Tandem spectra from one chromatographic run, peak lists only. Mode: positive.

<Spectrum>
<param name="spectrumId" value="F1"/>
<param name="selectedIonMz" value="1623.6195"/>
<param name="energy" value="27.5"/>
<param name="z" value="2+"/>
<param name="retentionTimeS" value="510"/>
<mz>542.4933 645.4864 646.4925 666.4865 769.4812 770.4882 806.5755 828.5550 829.5599 1116.2419 2441.3503 2448.5759 2455.6753 3235.0071</mz>
<intensity>12 100 34 15 40 20 17 36 21 12 14 14 15 14</intensity>
</Spectrum>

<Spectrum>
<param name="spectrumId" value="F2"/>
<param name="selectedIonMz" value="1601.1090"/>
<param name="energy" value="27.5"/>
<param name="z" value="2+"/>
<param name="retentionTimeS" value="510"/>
<mz>542.4932 543.4988 645.4923 646.4954 647.5021 666.4859 667.4888 725.5596 726.5615 769.4822 770.4853 828.5594 829.5596 830.5649</mz>
<intensity>100 56 92 56 69 98 98 87 73 59 29 58 51 34</intensity>
</Spectrum>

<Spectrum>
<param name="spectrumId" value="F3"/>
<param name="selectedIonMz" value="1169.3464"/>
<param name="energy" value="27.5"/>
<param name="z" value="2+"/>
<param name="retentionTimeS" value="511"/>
<mz>173.7104 184.0744 431.4802 542.4944 543.4939 593.7595 666.4885 667.4924 725.5563 909.6229 1235.7596 1621.3885 1797.6108</mz>
<intensity>16 32 22 42 32 26 100 47 29 29 31 33 32</intensity>
</Spectrum>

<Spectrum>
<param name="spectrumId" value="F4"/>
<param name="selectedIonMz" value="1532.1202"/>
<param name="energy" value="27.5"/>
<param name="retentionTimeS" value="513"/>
<mz>146.9822 198.0892 542.4927 543.4958 645.4870 646.4915 666.4861 667.4887 725.5599 726.5637 769.4825 770.4847 828.5533 829.5601</mz>
<intensity>38 9 100 55 55 41 87 48 26 19 24 18 14 10</intensity>
</Spectrum>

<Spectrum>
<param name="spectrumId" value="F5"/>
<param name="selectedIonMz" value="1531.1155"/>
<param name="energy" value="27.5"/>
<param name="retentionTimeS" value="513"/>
<mz>146.9822 184.0737 198.0898 502.4991 542.4929 542.5806 577.5637 623.5071 645.4876 666.4856 701.5572 725.5583 769.4792 828.5544</mz>
<intensity>23 2 6 3 100 2 3 7 55 80 3 28 31 16</intensity>
</Spectrum>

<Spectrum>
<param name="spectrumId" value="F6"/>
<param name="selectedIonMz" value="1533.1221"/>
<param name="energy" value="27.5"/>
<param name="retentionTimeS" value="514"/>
<mz>146.9823 184.0737 542.4927 543.4952 544.4966 645.4875 646.4924 647.4964 666.4858 667.4892 668.4918 725.5576 726.5557 770.4862</mz>
<intensity>42 22 100 67 22 37 51 23 78 56 19 23 16 20</intensity>
</Spectrum>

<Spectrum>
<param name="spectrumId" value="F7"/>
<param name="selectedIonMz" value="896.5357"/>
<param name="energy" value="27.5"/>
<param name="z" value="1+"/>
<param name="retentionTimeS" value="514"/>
<mz>71.0732 86.0967 91.9504 144.8332 146.9822 161.0137 172.1112 302.1192 513.2404 623.5032 645.4880 769.4816 828.5530</mz>
<intensity>3 31 16 2 47 2 2 3 5 13 100 34 12</intensity>
</Spectrum>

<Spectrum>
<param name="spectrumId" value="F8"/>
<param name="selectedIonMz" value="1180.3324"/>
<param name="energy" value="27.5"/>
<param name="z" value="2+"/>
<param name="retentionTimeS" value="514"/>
<mz>542.4925 543.4974 577.5656 645.4875 646.4909 666.4855 667.4895 701.5601 725.5621 726.5643 769.4806 770.4860 828.5573 829.5558</mz>
<intensity>95 17 16 100 34 84 26 20 48 12 60 16 49 13</intensity>
</Spectrum>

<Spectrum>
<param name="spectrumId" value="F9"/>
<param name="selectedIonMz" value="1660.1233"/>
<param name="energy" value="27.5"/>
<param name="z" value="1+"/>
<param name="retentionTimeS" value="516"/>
<mz>146.9821 198.0891 513.2426 577.5706 623.5034 645.4874 649.5245 671.5007 701.5616 769.4780 795.4969 828.5585 854.5769 1234.0662</mz>
<intensity>43 8 11 14 10 100 15 98 14 43 40 19 21 6</intensity>
</Spectrum>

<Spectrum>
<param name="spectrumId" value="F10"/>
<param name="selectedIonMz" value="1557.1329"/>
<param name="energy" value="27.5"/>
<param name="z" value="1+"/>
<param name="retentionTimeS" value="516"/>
<mz>146.9815 184.0737 542.4930 543.4965 577.5690 666.4863 667.4885 671.5003 672.5092 701.5617 725.5615 726.5612 795.4968 796.4973</mz>
<intensity>25 16 99 65 38 100 50 51 35 27 27 20 17 13</intensity>
</Spectrum>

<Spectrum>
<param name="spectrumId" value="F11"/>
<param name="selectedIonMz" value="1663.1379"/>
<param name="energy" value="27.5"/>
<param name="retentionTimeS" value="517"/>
<mz>146.9822 184.0741 515.0379 577.5685 645.4875 646.4941 647.5013 648.5008 671.5056 672.5104 673.5165 771.5017 795.5063 1488.5980</mz>
<intensity>76 68 27 33 72 76 100 29 90 79 30 31 32 29</intensity>
</Spectrum>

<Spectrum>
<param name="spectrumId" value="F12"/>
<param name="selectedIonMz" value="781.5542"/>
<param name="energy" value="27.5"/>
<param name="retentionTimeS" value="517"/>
<mz>86.0967 91.9519 184.0739 185.0777 212.1042</mz>
<intensity>4 5 100 11 3</intensity>
</Spectrum>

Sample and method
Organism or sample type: Mus musculus
Instrument: Thermo Q Exactive Orbitrap
Sample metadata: medium: high-fat diet; treatment: vehicle; material: blood plasma; chromatography: Reversed phase; Thermo Acclaim C30 (150 x 2.1mm,3um); sample source: Plasma; diet: HFD
Data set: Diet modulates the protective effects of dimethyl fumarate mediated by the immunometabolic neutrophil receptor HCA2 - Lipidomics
